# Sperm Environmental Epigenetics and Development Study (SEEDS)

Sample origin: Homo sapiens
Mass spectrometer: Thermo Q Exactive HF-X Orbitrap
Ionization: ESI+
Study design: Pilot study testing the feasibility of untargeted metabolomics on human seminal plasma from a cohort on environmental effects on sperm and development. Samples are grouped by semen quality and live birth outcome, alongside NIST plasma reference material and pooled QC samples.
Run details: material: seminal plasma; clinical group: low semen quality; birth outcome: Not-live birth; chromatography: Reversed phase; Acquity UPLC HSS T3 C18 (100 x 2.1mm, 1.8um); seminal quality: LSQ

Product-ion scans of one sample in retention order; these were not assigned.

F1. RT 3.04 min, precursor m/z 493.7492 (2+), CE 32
mz,intensity
493.7494,100
110.0715,70
195.0855,20
129.1026,15
84.0809,12
84.0448,10
290.1605,8
484.7470,8
102.0550,7
308.1744,6
216.1342,5
432.2199,5
377.1945,5
441.2313,5
395.2043,4
167.0927,4
432.7165,4
485.2406,4
634.3325,3
106.0493,3
101.0709,3
129.0670,3
74.0598,3
83.0602,3
849.4276,3

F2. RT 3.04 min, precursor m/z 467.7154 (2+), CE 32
mz,intensity
445.7200,100
430.7144,42
446.2208,34
175.1191,13
431.2169,12
70.0654,9
173.0919,7
112.0868,7
125.0711,6
389.1965,5
143.0819,5
436.7129,5
467.7152,5
166.1133,5
84.0443,5

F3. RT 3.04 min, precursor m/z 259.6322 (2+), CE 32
mz,intensity
84.0445,100
130.0500,65
304.1613,61
187.1084,49
84.0808,44
241.0819,41
148.0606,40
88.0394,21
102.0553,21
72.0810,18
147.0758,17
125.0716,15
70.0651,15
129.1025,14
127.0885,12
286.1504,12
243.1695,12
86.0965,12
152.0711,11
195.0765,10
213.0863,9
147.1130,9
242.1117,9
142.0867,9
403.2272,9
287.1384,8
175.1196,8
227.9380,7

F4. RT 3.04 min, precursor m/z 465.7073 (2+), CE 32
mz,intensity
136.0759,100
443.7129,95
244.0793,71
110.0716,42
444.2141,34
435.1978,31
377.6871,28
84.0444,25
101.0716,22
133.0609,22
195.0869,21
463.2358,19
84.0808,16
209.0932,15
435.7018,15
322.1674,14
378.1854,14
336.1662,13
243.1072,13
292.1299,12
437.2164,12
129.1029,11
252.1346,11
87.0554,10
227.0678,10
426.6861,9
259.0937,9
626.3043,9

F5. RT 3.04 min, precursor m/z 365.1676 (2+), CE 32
mz,intensity
70.0652,100
116.0705,79
87.0552,50
84.0444,30
501.2430,28
110.0718,27
88.0400,23
136.0770,19
348.1432,17
386.2101,16
70.0289,15
84.0811,14
129.1023,13
318.6307,11
101.0711,10
102.0552,10
184.0733,10
358.5015,10
155.0804,10
581.2009,10
255.1075,9
339.6308,9
598.2451,9
615.2698,9
212.0691,8
112.0873,8
98.0246,8
85.0482,8

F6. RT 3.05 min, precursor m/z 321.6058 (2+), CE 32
mz,intensity
70.0652,100
321.6060,88
84.0446,75
102.0551,63
116.0705,51
313.0936,50
215.9952,48
299.0950,47
234.5745,35
141.0667,32
206.0630,31
228.5734,30
159.0765,29
183.1126,29
130.0501,29
110.0719,28
72.0806,22
86.0962,21
129.1024,17
304.0884,17
173.9848,16
113.0706,16
377.1098,15
84.0810,14
187.0727,14
112.0871,14
496.2547,13
88.0391,13

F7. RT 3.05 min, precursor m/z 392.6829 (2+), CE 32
mz,intensity
392.6829,100
110.0715,93
156.0772,49
335.1687,32
187.1081,19
203.1025,15
231.0983,14
72.0808,13
162.0758,12
70.0653,11
121.0649,10
84.0443,9
335.6707,8
88.0391,7
112.0868,7
369.6778,7
149.0235,7
140.0712,6
629.2824,6
115.0869,6
241.1303,6
102.0547,5
239.1497,5
500.2487,5
343.1269,5
383.6784,5
384.1715,4
601.3021,4

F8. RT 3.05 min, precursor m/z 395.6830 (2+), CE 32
mz,intensity
129.1024,100
110.0715,88
72.0809,59
164.0819,50
84.0446,49
84.0808,45
373.1731,42
88.0393,41
355.1609,36
337.1517,36
262.1408,30
240.1355,28
378.1781,23
239.1534,20
60.0448,20
390.1945,20
102.0554,20
383.9244,19
384.4303,19
384.6767,19
384.1758,17
181.0619,17
87.0556,17
233.1407,16
372.1878,16
227.0668,15
380.1746,14
101.0714,14

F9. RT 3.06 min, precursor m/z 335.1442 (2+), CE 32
mz,intensity
647.2997,100
335.1489,68
532.2741,48
187.1078,46
648.3033,26
239.1504,15
72.0807,14
70.0656,13
416.1800,13
115.0863,13
112.0864,12
241.1295,11
533.2782,9
403.2263,9
215.1015,8
259.0912,8
371.2012,8
274.1873,6
287.1341,6
84.0443,5
127.0866,5
256.1772,5
518.2631,5
647.0522,4
110.0715,4

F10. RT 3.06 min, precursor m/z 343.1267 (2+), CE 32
mz,intensity
343.1270,100
214.0843,78
205.0790,64
334.1212,45
269.6006,40
278.6058,30
325.1167,25
223.0898,23
334.6184,22
367.1277,17
255.6030,16
184.0686,15
185.1034,15
70.0652,14
84.0445,14
409.1486,13
165.5757,12
325.6120,12
205.5759,11
156.5704,11
214.5851,10
102.0551,10
253.0504,10
241.0824,10
270.0982,9
239.1501,9
285.6130,9
235.0375,9

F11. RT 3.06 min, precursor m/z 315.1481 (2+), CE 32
mz,intensity
187.1080,100
415.1934,59
72.0809,40
84.0445,30
70.0653,29
102.0552,26
88.0394,23
157.1087,23
127.0867,22
397.1826,21
130.0502,21
112.0871,20
141.1027,14
169.0974,14
142.0862,14
286.1511,13
416.1948,11
152.0703,11
239.1509,9
215.1020,7
387.2001,7
241.0812,7
170.0794,7
140.0825,7
398.1785,7
297.6299,7
371.2061,6
188.1107,6

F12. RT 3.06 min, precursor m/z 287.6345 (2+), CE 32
mz,intensity
136.0759,100
175.1194,61
70.0652,61
257.1262,55
152.5922,53
110.0715,47
230.6348,43
271.1763,33
165.0548,26
195.1145,23
182.0811,23
112.0869,19
332.1727,19
110.0965,18
229.1561,16
86.0962,16
60.0557,14
257.6239,13
166.5909,12
304.1772,12
84.0441,11
167.1182,11
265.6397,11
119.0494,10
228.1712,9
157.1084,9
84.0806,9
231.1367,8

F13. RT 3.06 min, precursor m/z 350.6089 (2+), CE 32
mz,intensity
299.1077,100
102.0550,54
277.5871,46
263.5900,36
84.0445,34
425.1223,34
299.6090,25
110.0716,16
130.0500,16
185.1036,15
290.1041,14
286.5927,13
72.0807,11
350.6092,11
342.1085,10
554.1607,10
112.0871,9
70.0651,8
148.0603,7
310.0997,7
155.0812,7
88.0393,7
383.1020,7
136.0393,6
328.1098,6
187.1091,6
222.0704,6
299.1859,5

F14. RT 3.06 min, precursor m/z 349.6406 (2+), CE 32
mz,intensity
110.0716,100
84.0444,38
221.1035,37
136.0395,35
140.0343,34
249.0983,33
88.0394,29
368.1562,29
74.0601,28
120.0653,28
239.1122,23
102.0551,23
203.0651,22
159.0764,20
257.1296,19
158.0446,18
341.1279,17
248.1175,15
332.1243,15
114.0554,15
176.0816,13
367.1764,13
310.1281,13
496.2146,11
288.6082,11
299.1068,11
298.1099,11
319.1345,10

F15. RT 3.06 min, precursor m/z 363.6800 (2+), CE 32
mz,intensity
84.0445,100
110.0715,75
130.0500,52
136.0759,44
147.0764,43
102.0553,27
251.1505,26
101.0710,25
155.0816,25
223.1545,22
241.0812,19
84.0811,15
129.1028,15
357.8343,13
195.0855,12
437.1935,12
183.0778,11
452.2283,11
358.1649,10
281.6406,10
129.0662,9
178.1342,9
434.2147,9
365.1953,9
346.1608,9
470.2397,8
372.6731,8
329.0978,7

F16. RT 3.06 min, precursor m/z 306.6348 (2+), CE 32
mz,intensity
84.0445,100
102.0551,69
130.0500,64
152.0707,56
259.0926,53
72.0809,49
336.1669,44
241.0818,38
70.0653,37
294.1452,32
397.1825,32
148.0605,31
112.0873,28
306.6362,28
170.0812,24
318.1554,22
157.1089,22
140.0820,21
187.1079,19
239.1497,19
168.5863,18
415.1946,17
159.5818,17
297.6301,15
55.0546,14
141.1031,14
110.0237,14
276.1366,13

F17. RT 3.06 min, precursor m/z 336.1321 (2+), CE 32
mz,intensity
336.1335,100
648.3024,81
187.1075,46
533.2781,37
70.0653,29
318.1205,27
327.1247,27
84.0443,26
239.1502,25
270.6107,23
72.0807,23
649.3019,21
112.0871,21
295.1193,20
313.1292,19
304.1224,19
247.0892,16
188.1110,16
248.6070,16
262.6065,16
185.1042,15
102.0551,14
294.1446,12
224.0882,12
70.0291,11
292.6212,10
110.0717,9
239.6035,9

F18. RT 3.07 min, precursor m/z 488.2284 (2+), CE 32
mz,intensity
466.2340,100
466.7348,35
451.2289,19
387.1985,11
402.2049,10
488.2324,9
70.0653,9
451.7319,7
84.0446,6
393.1992,6
457.7222,5
130.0501,5
457.2276,5
112.0869,4
175.1195,4

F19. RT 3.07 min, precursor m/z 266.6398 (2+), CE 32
mz,intensity
72.0809,100
433.2047,41
84.0445,33
239.1508,30
152.0568,28
102.0551,21
70.0654,19
110.0716,16
415.1952,14
130.0506,14
256.1775,12
183.1153,11
112.0872,11
286.1506,11
55.0547,10
148.0607,10
157.1087,9
259.0926,9
304.1616,8
249.0966,7
241.0866,6
385.2216,6
241.1279,6
434.2062,6
416.1851,6
185.1049,5
397.1821,5
156.0786,5

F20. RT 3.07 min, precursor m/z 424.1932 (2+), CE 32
mz,intensity
159.0764,100
141.0661,69
129.1023,66
187.0717,66
102.0551,37
661.3141,31
72.0809,31
262.1411,28
240.1350,27
84.0445,27
84.0810,24
373.1743,20
124.0397,17
239.1499,15
101.0713,15
546.2898,13
272.1231,13
372.1828,12
390.1987,11
96.0446,10
134.0456,10
662.3263,8
302.0975,7
226.1208,5
355.1625,5
257.1615,5
227.0661,5
424.1978,5

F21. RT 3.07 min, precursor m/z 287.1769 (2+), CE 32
mz,intensity
287.1782,100
136.0757,94
230.6353,62
257.1260,60
152.5922,47
110.0712,45
165.0543,28
332.1721,27
195.1141,24
182.0818,22
110.0963,17
304.1774,16
166.5883,14
70.0651,14
231.1366,14
84.0444,14
86.0964,13
222.6568,11
221.6292,10
265.6389,10
278.1687,10
175.1197,9
84.0807,9
119.0494,9
167.1190,8
112.0874,7
167.0917,7
222.1268,6

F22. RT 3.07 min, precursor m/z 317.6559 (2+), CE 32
mz,intensity
129.1024,100
128.0343,97
82.0289,75
232.1296,63
463.2505,60
84.0446,55
294.6531,35
230.1504,34
234.1076,29
130.0499,28
84.0807,27
362.2053,22
100.0395,18
110.0239,17
147.0771,16
74.0605,15
464.2532,11
139.0868,10
102.0555,10
232.6302,10
212.1397,9
60.0448,9
223.1230,8
264.6425,8
295.6450,8
199.1082,8
144.0661,8
295.1590,8

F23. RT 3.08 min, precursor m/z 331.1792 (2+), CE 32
mz,intensity
143.1181,100
86.0965,60
183.1131,45
84.0445,40
129.1025,35
102.0550,32
491.2457,31
130.0503,22
72.0808,16
496.2469,16
171.1135,15
397.1860,15
367.2082,14
216.1344,13
258.1092,13
84.0812,11
70.0656,10
433.2058,10
241.0807,10
345.1802,9
112.0870,9
468.2577,7
148.0609,7
415.1935,7
304.1472,7
115.0867,7
144.1213,6
211.1079,6

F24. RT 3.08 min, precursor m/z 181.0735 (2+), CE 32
mz,intensity
135.0680,100
135.5696,14
128.5523,5
84.9599,4

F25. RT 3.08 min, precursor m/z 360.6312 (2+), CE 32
mz,intensity
315.1338,100
338.6363,50
110.0715,34
270.1109,30
269.1287,27
254.1174,25
298.1070,17
133.0612,16
316.1184,16
283.0959,16
241.0847,14
339.1380,14
201.1226,14
120.0663,13
119.0736,11
329.6318,11
159.0764,11
257.1263,10
252.1022,10
239.1147,9
654.2963,9
360.6318,9
237.0921,8
253.0843,8
300.1219,7
84.0441,6
221.1034,6
74.0599,6

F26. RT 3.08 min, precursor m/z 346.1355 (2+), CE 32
mz,intensity
346.1323,100
336.1289,62
84.0445,61
110.0717,56
669.2855,46
236.1386,43
328.1060,36
393.1884,28
130.0500,28
70.0286,26
336.6310,23
272.5873,22
314.1076,19
278.1613,18
670.2789,18
327.1277,18
351.1650,17
305.0955,17
88.0394,16
258.1121,16
102.0553,15
540.2412,14
185.1053,13
112.0863,12
216.2895,11
125.0704,11
318.1189,11
324.6057,11

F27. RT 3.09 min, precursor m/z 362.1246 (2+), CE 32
mz,intensity
110.0714,100
316.1384,92
337.1066,77
362.1252,70
84.0447,53
328.0982,53
129.1029,34
314.1039,30
84.0804,30
331.1184,29
70.0289,29
328.5996,28
70.0651,26
270.1283,24
284.0988,23
88.0393,22
340.1266,19
299.1071,19
272.5842,18
112.0873,18
307.0931,18
86.0962,18
255.1238,18
147.0773,17
102.0549,16
130.0502,15
339.6325,15
271.1147,13

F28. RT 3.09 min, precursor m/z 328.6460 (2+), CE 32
mz,intensity
310.1285,100
292.1179,55
264.1231,48
311.1320,15
165.0546,13
145.0733,13
136.0760,11
293.1213,9
148.0757,9
128.0709,8
86.0965,8
107.0492,8
168.0650,7
129.1023,7
282.1334,7
265.1247,6
284.6412,6
87.0556,5
123.0441,5
147.0445,5
110.0722,4
84.0447,4

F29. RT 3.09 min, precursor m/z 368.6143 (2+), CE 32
mz,intensity
110.0714,100
70.0653,14
84.0445,6
83.0605,5
208.1134,5
111.0751,5
288.1444,5
398.7081,4
482.7522,4
130.0502,4
101.0710,4

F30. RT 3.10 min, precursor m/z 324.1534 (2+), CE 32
mz,intensity
187.1077,100
433.2045,71
72.0809,29
127.0869,23
88.0394,18
130.0500,17
415.1969,14
102.0551,14
70.0656,13
112.0873,12
142.0854,12
416.1769,11
215.1013,11
434.2086,11
148.0599,10
241.1312,9
84.0441,9
157.1099,8
188.1109,8
239.1500,8
286.1495,8
169.0952,7
152.0717,7
170.0810,6
115.0864,6
241.0809,5
60.0557,5
129.2729,5

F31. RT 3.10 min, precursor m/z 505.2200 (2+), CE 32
mz,intensity
463.1978,100
129.1023,80
159.0766,43
463.7003,40
457.2006,37
478.2040,33
84.0809,31
187.0717,30
141.0658,29
72.0807,29
247.0722,25
84.0443,24
237.0860,19
240.1342,19
262.1410,18
102.0551,17
101.0711,16
478.6976,14
661.3148,13
496.2087,13
487.2180,12
110.0716,11
457.6984,10
454.1906,10
265.0832,9
239.1516,9
437.1279,8
124.0403,8

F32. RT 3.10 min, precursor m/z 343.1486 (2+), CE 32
mz,intensity
70.0653,100
116.0708,58
88.0393,31
214.0850,29
205.0792,25
334.1233,16
269.6006,16
527.2266,16
112.0871,13
325.1157,12
278.6070,11
255.6023,9
334.6201,9
223.0897,8
581.2368,8
526.2281,8
352.1266,7
140.0352,7
270.1045,7
412.1942,7
409.1520,7
255.1077,7
196.0629,7
467.1644,6
102.0551,6
84.0445,6
185.1025,6
386.2124,6

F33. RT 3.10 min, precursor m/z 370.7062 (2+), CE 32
mz,intensity
110.0715,100
370.7063,73
86.0964,31
129.1019,18
266.1255,17
70.0651,16
84.0807,14
314.1639,14
155.0936,14
87.0554,12
249.0971,10
362.1943,10
112.0869,10
305.1582,9
237.1358,8
209.1399,8
296.6469,8
305.6539,7
187.1082,6
84.0442,6
212.0965,6
353.1881,6
348.1978,6
495.2629,6
115.0869,6
229.1219,5
132.1027,5
138.0658,5

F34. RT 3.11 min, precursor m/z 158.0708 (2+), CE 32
mz,intensity
135.0677,100
130.9820,43
144.9975,39
129.9855,25
118.9545,25
112.1120,23
144.0010,23
116.9661,23
119.0731,19
130.9552,17
80.9450,13
115.9700,11
159.9575,10
133.9416,9
70.0652,9
156.0013,9
135.5700,9
82.9331,8
112.9699,8
141.0032,8
98.9557,7
140.0049,7
134.0593,7
96.9628,7
147.9576,6
159.9852,6
83.9406,6
112.5568,6

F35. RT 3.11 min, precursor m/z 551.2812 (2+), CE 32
mz,intensity
110.0714,100
551.2813,90
542.2770,50
235.1187,41
288.1450,30
542.7766,28
482.7513,26
796.4104,15
867.4426,15
398.7079,11
483.2510,11
964.4904,8
416.2612,8
209.1041,8
147.0768,7
659.3511,7
406.1318,5
129.1021,5
868.4434,5
965.4949,4
434.2258,4
93.0446,4
84.0806,4
141.1021,4

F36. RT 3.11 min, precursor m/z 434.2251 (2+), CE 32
mz,intensity
110.0715,100
209.1030,59
72.0809,55
659.3453,36
70.0652,33
398.7033,27
192.0766,27
417.1820,24
166.0609,23
181.1082,23
305.1655,18
112.0868,18
242.1336,16
147.0763,15
84.0441,15
600.7633,15
531.2883,14
543.2548,14
287.1435,14
136.0868,13
288.1387,12
84.0807,11
241.1302,10
102.0551,10
175.1202,10
129.1023,9
601.2726,9
381.1860,9

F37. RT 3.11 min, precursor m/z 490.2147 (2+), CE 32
mz,intensity
129.1026,100
463.1983,61
84.0808,51
110.0716,42
490.2193,37
159.0772,36
84.0446,34
237.0873,26
72.0808,25
141.0656,24
265.0819,21
463.6999,21
101.0709,20
102.0549,19
457.1997,19
187.0702,18
262.1408,17
240.1344,16
239.1493,14
373.1719,13
739.3129,12
437.1246,11
454.1935,11
457.6961,11
70.0649,10
397.1801,10
88.0393,9
96.0446,9

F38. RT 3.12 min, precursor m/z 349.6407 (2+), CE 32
mz,intensity
110.0716,100
84.0443,35
332.1103,34
249.0987,30
120.0658,26
140.0346,23
221.1047,23
368.1565,21
88.0393,19
158.0445,18
204.0667,18
136.0408,18
74.0604,17
102.0549,16
72.0808,15
84.0809,14
239.1139,13
341.6310,13
496.2190,13
176.0808,13
203.0658,13
321.7805,13
252.0964,12
246.0725,11
159.0774,11
288.6082,11
257.1249,11
341.1257,11

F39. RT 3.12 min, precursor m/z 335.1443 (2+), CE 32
mz,intensity
110.0715,100
278.1355,30
70.0652,18
531.2946,10
647.2966,9
418.2029,8
175.1201,7
532.2822,7
278.6359,7
317.1562,6
112.0866,6
288.2026,5
187.1092,5
111.0756,5
260.6143,5
155.0938,5
403.2346,5
86.0962,4

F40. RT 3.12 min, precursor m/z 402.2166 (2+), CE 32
mz,intensity
72.0809,100
147.0768,31
130.0506,21
402.2219,19
84.0443,16
576.3026,15
84.0806,15
129.1019,14
117.1025,14
228.1343,12
234.1102,10
211.1073,7
101.0710,7
102.0546,7
240.1360,6
226.1185,6
239.1502,5
110.0715,5
355.1623,5
454.2325,5
471.2573,5
704.3560,5
60.0447,5
217.0818,5
426.2272,4
393.7105,4

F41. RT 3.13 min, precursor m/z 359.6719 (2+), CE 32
mz,intensity
159.0769,100
532.2747,84
141.0660,79
185.0928,65
187.0722,63
102.0551,58
84.0447,53
72.0808,45
110.0717,39
213.0853,39
147.0765,32
185.1290,28
433.2007,27
130.0493,26
213.1206,25
239.1505,23
260.1251,19
98.0969,19
124.0401,19
70.0652,18
259.0923,17
533.2684,16
148.0612,15
183.1142,13
96.0444,12
84.0813,12
112.0872,11
241.1314,10

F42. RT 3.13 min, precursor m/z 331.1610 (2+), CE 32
mz,intensity
143.1181,100
183.1129,66
84.0444,65
86.0965,58
102.0550,53
129.1025,33
491.2467,33
130.0504,29
433.2036,27
496.2510,25
304.1556,22
72.0808,21
367.2088,21
397.1812,21
70.0655,17
175.1191,17
112.0872,16
171.1134,14
415.1926,13
241.0810,13
157.1084,13
216.1355,12
84.0804,11
468.2541,11
117.0545,11
148.0600,11
258.1078,10
228.0897,10

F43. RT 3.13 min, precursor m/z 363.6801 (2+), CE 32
mz,intensity
193.0822,100
143.1182,96
84.0445,72
110.0715,67
130.0499,47
147.0766,45
171.1128,35
175.0721,29
251.1507,29
86.0965,26
60.0446,24
223.1549,21
258.1523,16
101.0712,16
102.0554,15
202.1076,15
241.0810,15
106.0503,14
346.1637,13
234.1187,13
136.0768,13
129.0668,12
345.1764,12
84.0808,12
156.1509,10
157.0609,9
452.2262,9
434.2158,8

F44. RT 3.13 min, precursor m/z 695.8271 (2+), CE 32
mz,intensity
673.8309,100
674.3309,45
129.1024,21
131.0816,16
242.1141,10
695.8287,7
234.1091,7
110.0716,6
147.0777,6
664.8155,5
665.3214,5
186.1252,5
240.1360,5
214.1212,4

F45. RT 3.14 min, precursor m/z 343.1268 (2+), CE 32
mz,intensity
70.0652,100
116.0706,53
88.0393,34
343.1235,29
214.0856,24
334.1195,19
205.0797,17
269.6006,15
527.2252,12
112.0868,11
140.0343,9
223.0900,9
278.6048,8
325.1153,8
255.6003,8
409.1557,7
196.0616,6
466.1776,6
113.0720,6
255.1093,6
110.0721,6
581.2368,6
195.0776,6
84.0443,6
386.2130,6
412.1861,6
526.2316,6
264.1151,6

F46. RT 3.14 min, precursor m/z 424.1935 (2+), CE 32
mz,intensity
159.0765,100
141.0658,76
129.1022,69
187.0713,64
102.0552,36
72.0808,34
661.3154,33
84.0444,32
262.1393,29
240.1348,28
84.0807,26
124.0391,25
101.0711,20
373.1749,20
239.1501,18
546.2932,15
372.1892,13
110.0714,12
390.2006,12
272.1280,11
96.0444,10
134.0451,9
355.1620,9
226.1180,8
331.1625,8
662.3152,8
424.1971,8
257.1624,8

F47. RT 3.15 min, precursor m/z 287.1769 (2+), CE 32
mz,intensity
287.1775,100
230.6350,61
84.0444,17
70.0652,14
86.0964,13
231.1366,13
102.0549,11
175.1189,10
221.6290,10
222.6572,9
205.0557,8
228.0579,8
248.6478,8
112.0870,7
222.1230,6
278.6667,6
166.1137,6
110.0710,5
225.6448,5
278.1717,5
209.0925,5
115.0871,4
250.0710,4
154.0616,4
269.1244,4
271.1793,3
192.1064,3
71.0490,3

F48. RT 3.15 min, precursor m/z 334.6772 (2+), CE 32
mz,intensity
110.0714,100
334.6770,57
278.1351,34
531.2886,13
418.2050,9
175.1196,7
317.1588,6
278.6382,6
155.0932,5
288.2026,5
260.6158,5
403.2297,5
70.0651,4

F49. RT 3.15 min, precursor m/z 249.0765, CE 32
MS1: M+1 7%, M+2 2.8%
mz,intensity
249.0764,100
231.0661,5
213.0560,1

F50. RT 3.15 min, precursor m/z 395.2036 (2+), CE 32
mz,intensity
110.0714,100
295.1457,25
173.1285,23
395.2043,19
452.2243,18
147.0764,17
284.1364,14
338.1819,13
130.0499,12
320.1720,10
84.0446,9
86.0962,7
306.1536,7
288.1464,7
101.0710,6
209.1036,5
138.0661,5
295.6482,5
156.0760,5
235.1159,4
355.1689,4
249.1002,4

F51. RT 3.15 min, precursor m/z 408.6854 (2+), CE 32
mz,intensity
136.0758,100
386.6902,87
147.0766,62
130.0502,40
110.0715,39
387.1920,32
84.0445,22
378.1775,22
195.0877,20
310.1392,20
463.2403,19
101.0711,17
84.0807,16
209.0916,13
276.1443,13
365.1677,11
258.1330,10
252.1337,9
504.2205,8
129.1024,8
167.0934,8
435.2475,8
369.1704,8
178.0604,8
358.1540,7
88.0388,6
218.1291,6
96.0440,6
